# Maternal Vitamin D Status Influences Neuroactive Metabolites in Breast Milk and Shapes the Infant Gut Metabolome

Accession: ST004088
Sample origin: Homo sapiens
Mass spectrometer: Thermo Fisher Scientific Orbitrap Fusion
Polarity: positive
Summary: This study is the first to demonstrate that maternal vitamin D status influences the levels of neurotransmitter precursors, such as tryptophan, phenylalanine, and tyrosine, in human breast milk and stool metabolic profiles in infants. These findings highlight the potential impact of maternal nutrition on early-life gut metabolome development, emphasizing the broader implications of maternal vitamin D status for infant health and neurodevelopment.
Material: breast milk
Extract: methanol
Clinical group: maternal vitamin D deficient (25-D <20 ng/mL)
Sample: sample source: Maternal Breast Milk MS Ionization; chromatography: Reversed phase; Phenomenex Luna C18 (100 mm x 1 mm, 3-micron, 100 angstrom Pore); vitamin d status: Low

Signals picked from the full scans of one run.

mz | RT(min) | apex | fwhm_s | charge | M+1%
458.3917 | 31.96 | 7.6e4 | 3 | - | -
477.4052 | 31.96 | 7.1e4 | 3 | - | -
114.0914 | 31.96 | 3.7e4 | 18 | - | -
453.3937 | 31.96 | 3.0e4 | 3 | - | -
543.4077 | 31.96 | 3.0e4 | 12 | - | -
195.0877 | 31.96 | 2.1e4 | 14 | - | -
339.3451 | 31.96 | 1.9e4 | 3 | - | -
601.4431 | 31.96 | 1.7e4 | 3 | - | -
186.2217 | 31.96 | 1.7e4 | 35 | - | -
523.8727 | 31.96 | 1.5e4 | 4 | 2 | 88
503.4307 | 31.96 | 1.4e4 | 3 | 1 | 33
618.4828 | 31.96 | 1.4e4 | 3 | - | -
306.1603 | 31.96 | 1.2e4 | 3 | - | -
616.4667 | 31.96 | 1.2e4 | 3 | - | -
310.3104 | 31.96 | 1.2e4 | 2 | - | -
146.9803 | 31.97 | 8.8e4 | 3 | - | -
147.0652 | 31.97 | 2.3e4 | 52 | - | -
371.3006 | 31.97 | 1.6e4 | 3 | - | -
146.9803 | 32.07 | 8.6e4 | 5 | - | -
111.0203 | 32.07 | 8.3e4 | 12 | - | -
371.3009 | 32.07 | 2.0e4 | 4 | - | -
434.3010 | 32.11 | 1.2e4 | 5 | - | -
371.2992 | 32.14 | 1.1e4 | 5 | - | -
146.9803 | 32.16 | 9.7e4 | 9 | - | -
523.6003 | 32.16 | 1.4e4 | 5 | - | -
550.6281 | 32.17 | 4.5e4 | 3 | - | -
603.4920 | 32.17 | 4.1e4 | 8 | - | -
485.3837 | 32.17 | 3.3e4 | 7 | 1 | 27
604.4856 | 32.17 | 2.9e4 | 4 | - | -
475.3755 | 32.17 | 2.8e4 | 14 | - | -
617.4803 | 32.17 | 2.7e4 | 8 | - | -
129.0546 | 32.17 | 2.4e4 | 5 | - | -
543.4076 | 32.17 | 2.4e4 | 7 | - | -
522.5970 | 32.17 | 2.3e4 | 5 | - | -
371.3008 | 32.17 | 1.8e4 | 6 | - | -
340.3573 | 32.17 | 1.7e4 | 4 | - | -
639.5554 | 32.17 | 1.6e4 | 9 | - | -
434.3013 | 32.17 | 1.6e4 | 9 | - | -
577.3950 | 32.17 | 1.4e4 | 6 | 1 | 47
432.3836 | 32.17 | 1.2e4 | 3 | 1 | 32
605.4259 | 32.17 | 1.2e4 | 7 | - | -
616.4670 | 32.17 | 1.2e4 | 9 | - | -
533.3870 | 32.17 | 1.2e4 | 6 | 1 | 37
388.2540 | 32.17 | 1.1e4 | 7 | - | -
121.9662 | 32.22 | 2.9e4 | 75 | - | -
123.9644 | 32.25 | 1.6e4 | 133 | - | -
328.2047 | 32.28 | 1.6e4 | 7 | - | -
111.0203 | 32.30 | 7.7e4 | 7 | - | -
165.9910 | 32.32 | 1.5e4 | 55 | - | -
129.0546 | 32.34 | 2.8e4 | 17 | - | -
163.1329 | 32.34 | 1.2e4 | 5 | - | -
146.9803 | 32.34 | 9.2e4 | 4 | - | -
195.1227 | 32.34 | 3.2e4 | 12 | 1 | 13
144.0655 | 32.34 | 2.5e4 | 11 | 1 | 10
130.1591 | 32.34 | 2.2e4 | 138 | - | -
132.1020 | 32.34 | 2.0e4 | 7 | - | -
339.3451 | 32.34 | 1.9e4 | 10 | - | -
551.6315 | 32.34 | 1.9e4 | 2 | - | -
371.3010 | 32.34 | 1.8e4 | 2 | - | -
366.3731 | 32.34 | 1.4e4 | 2 | - | -
561.4179 | 32.34 | 1.2e4 | 2 | - | -
147.9311 | 32.38 | 4.8e4 | 84 | - | -
283.1751 | 32.38 | 1.4e4 | 46 | - | -
428.3549 | 32.38 | 1.2e4 | 2 | - | -
641.4779 | 32.42 | 1.8e4 | 3 | - | -
602.4464 | 32.42 | 1.2e4 | 4 | - | -
139.9879 | 32.42 | 6.9e4 | 30 | - | -
111.0203 | 32.49 | 8.3e4 | 3 | - | -
141.9833 | 32.55 | 3.0e4 | 21 | - | -
129.0546 | 32.55 | 2.7e4 | 9 | 1 | 8
601.4431 | 32.55 | 2.6e4 | 6 | - | -
146.9803 | 32.56 | 9.1e4 | 4 | - | -
371.3008 | 32.56 | 1.9e4 | 6 | - | -
111.0203 | 32.58 | 9.3e4 | 12 | - | -
458.3918 | 32.58 | 7.8e4 | 6 | - | -
307.6914 | 32.58 | 2.7e4 | 16 | - | -
184.9856 | 32.58 | 2.1e4 | 58 | - | -
547.4390 | 32.58 | 2.0e4 | 6 | - | -
166.0975 | 32.58 | 1.5e4 | 12 | - | -
100.5101 | 32.58 | 1.5e4 | 35 | - | -
223.0637 | 32.58 | 1.4e4 | 15 | - | -
500.4216 | 32.58 | 1.3e4 | 13 | - | -
503.4307 | 32.58 | 1.3e4 | 11 | 1 | 32
524.3739 | 32.58 | 1.2e4 | 7 | - | -
403.3421 | 32.58 | 1.2e4 | 7 | - | -
182.0093 | 32.58 | 1.1e4 | 13 | - | -
139.9879 | 32.58 | 5.7e4 | 3 | - | -
550.6280 | 32.58 | 4.0e4 | 6 | - | -
485.3837 | 32.58 | 3.3e4 | 7 | 1 | 30
478.3994 | 32.58 | 3.2e4 | 6 | - | -
327.7033 | 32.58 | 2.7e4 | 13 | 2 | 48
615.4646 | 32.58 | 2.7e4 | 6 | 1 | 45
543.4075 | 32.58 | 2.7e4 | 6 | 1 | 36
617.4801 | 32.58 | 2.6e4 | 6 | 1 | 59
643.5863 | 32.58 | 2.6e4 | 5 | 1 | 40
579.4613 | 32.58 | 2.5e4 | 9 | - | -
459.3856 | 32.58 | 1.9e4 | 3 | 1 | 24
339.3451 | 32.58 | 1.9e4 | 6 | - | -
545.4233 | 32.58 | 1.7e4 | 11 | 1 | 41
473.3839 | 32.58 | 1.4e4 | 11 | - | -
174.0761 | 32.58 | 1.3e4 | 6 | - | -
577.3948 | 32.58 | 1.2e4 | 6 | 1 | 47
639.5554 | 32.58 | 1.2e4 | 5 | 1 | 61
432.3835 | 32.58 | 1.2e4 | 6 | - | -
605.4258 | 32.58 | 1.2e4 | 6 | - | -
641.5710 | 32.58 | 1.2e4 | 5 | 1 | 41
138.0174 | 32.60 | 1.3e4 | 49 | - | -
139.9879 | 32.63 | 7.5e4 | 35 | - | -
156.9907 | 32.63 | 1.7e4 | 55 | - | -
371.3009 | 32.65 | 1.8e4 | 4 | - | -
149.9307 | 32.68 | 3.7e4 | 3 | - | -
129.0546 | 32.68 | 2.3e4 | 8 | - | -
146.9803 | 32.76 | 8.3e4 | 6 | - | -
371.3008 | 32.78 | 1.7e4 | 4 | - | -
641.4780 | 32.79 | 1.6e4 | 3 | - | -
111.0203 | 32.81 | 7.4e4 | 6 | - | -
146.9803 | 32.82 | 8.6e4 | 5 | - | -
129.0546 | 32.84 | 2.3e4 | 6 | - | -
550.6281 | 32.85 | 5.3e4 | 6 | 1 | 40
615.4645 | 32.85 | 3.4e4 | 6 | 1 | 45
617.4800 | 32.85 | 3.3e4 | 5 | - | -
579.4614 | 32.85 | 3.3e4 | 8 | - | -
543.4076 | 32.85 | 3.2e4 | 3 | 1 | 26
522.5970 | 32.85 | 3.1e4 | 5 | 1 | 40
339.3451 | 32.85 | 2.3e4 | 7 | - | -
158.1540 | 32.85 | 1.8e4 | 29 | - | -
434.3008 | 32.85 | 1.4e4 | 3 | - | -
432.3834 | 32.85 | 1.4e4 | 3 | - | -
577.3948 | 32.85 | 1.4e4 | 6 | - | -
371.3004 | 32.86 | 1.4e4 | 3 | - | -
111.0203 | 32.89 | 7.5e4 | 5 | - | -
603.4822 | 32.89 | 6.1e4 | 2 | - | -
129.0547 | 32.89 | 2.6e4 | 3 | 1 | 7
639.5552 | 32.89 | 1.7e4 | 5 | 1 | 44
601.4432 | 32.90 | 3.4e4 | 11 | 1 | 36
475.3755 | 32.90 | 2.9e4 | 11 | 1 | 33
610.4726 | 32.90 | 2.5e4 | 13 | - | -
437.2356 | 32.90 | 2.0e4 | 12 | - | -
641.4778 | 32.90 | 2.0e4 | 5 | - | -
545.4233 | 32.90 | 1.9e4 | 2 | - | -
473.3838 | 32.90 | 1.6e4 | 2 | - | -
618.4830 | 32.90 | 1.2e4 | 5 | - | -
141.9833 | 32.91 | 2.4e4 | 23 | - | -
146.9803 | 32.92 | 8.7e4 | 3 | - | -
111.0203 | 32.92 | 8.1e4 | 2 | - | -
144.0655 | 32.93 | 2.0e4 | 6 | - | -
160.0968 | 32.94 | 1.7e4 | 9 | - | -
146.9803 | 32.97 | 9.6e4 | 4 | - | -
111.0205 | 32.97 | 7.0e4 | 3 | - | -
129.0546 | 32.97 | 2.6e4 | 10 | - | -
371.3007 | 32.97 | 2.3e4 | 3 | - | -
118.0863 | 32.97 | 1.2e4 | 5 | - | -
111.0203 | 32.99 | 7.6e4 | 2 | - | -
111.0203 | 33.05 | 9.3e4 | 7 | - | -
144.0655 | 33.05 | 2.7e4 | 2 | - | -
371.3010 | 33.09 | 1.3e4 | 4 | - | -
195.0877 | 33.12 | 1.4e4 | 17 | - | -
111.0205 | 33.13 | 5.9e4 | 4 | - | -
129.0546 | 33.13 | 2.3e4 | 4 | - | -
609.4694 | 33.17 | 6.5e4 | 9 | - | -
522.5971 | 33.17 | 2.2e4 | 3 | 1 | 44
641.4780 | 33.17 | 2.0e4 | 2 | - | -
427.3611 | 33.22 | 4.2e4 | 5 | - | -
129.0546 | 33.22 | 2.8e4 | 10 | - | -
543.4077 | 33.22 | 2.1e4 | 6 | - | -
643.5866 | 33.22 | 2.1e4 | 5 | - | -
410.2748 | 33.22 | 1.6e4 | 5 | - | -
409.2715 | 33.24 | 6.5e4 | 11 | - | -
388.3422 | 33.24 | 5.8e4 | 11 | 1 | 27
416.3734 | 33.24 | 4.2e4 | 16 | 1 | 31
615.4647 | 33.24 | 3.0e4 | 5 | - | -
547.4391 | 33.24 | 1.6e4 | 5 | 1 | 51
403.3422 | 33.24 | 1.6e4 | 3 | - | -
425.3989 | 33.24 | 1.4e4 | 6 | - | -
604.5143 | 33.24 | 1.3e4 | 6 | 1 | 34
499.4184 | 33.25 | 6.5e4 | 5 | - | -
603.4822 | 33.25 | 4.5e4 | 5 | - | -
565.4435 | 33.25 | 4.4e4 | 7 | 1 | 38
550.6282 | 33.25 | 3.5e4 | 5 | 1 | 43
617.4805 | 33.25 | 2.5e4 | 5 | - | -
579.4614 | 33.25 | 2.4e4 | 5 | 1 | 42
453.3938 | 33.25 | 2.3e4 | 7 | - | -
470.4203 | 33.25 | 2.1e4 | 5 | - | -
500.4122 | 33.25 | 1.2e4 | 5 | - | -
610.4727 | 33.26 | 2.6e4 | 5 | 1 | 21
603.4921 | 33.27 | 3.7e4 | 5 | - | -
459.3858 | 33.28 | 1.3e4 | 11 | - | -
124.0871 | 33.28 | 7.0e4 | 2 | - | -
371.3008 | 33.29 | 2.4e4 | 6 | - | -
444.4047 | 33.34 | 1.7e4 | 11 | - | -
478.3996 | 33.37 | 2.1e4 | 4 | - | -
129.0546 | 33.38 | 2.5e4 | 6 | - | -
616.4669 | 33.38 | 1.3e4 | 4 | - | -
203.0811 | 33.48 | 6.7e4 | 125 | - | -
202.0777 | 33.48 | 2.2e4 | 424 | - | -
485.3841 | 33.51 | 2.1e4 | 4 | - | -
129.0546 | 33.52 | 2.0e4 | 4 | - | -
124.0870 | 33.52 | 7.6e4 | 4 | - | -
111.0203 | 33.52 | 4.6e4 | 10 | - | -
604.4859 | 33.54 | 1.6e4 | 6 | - | -
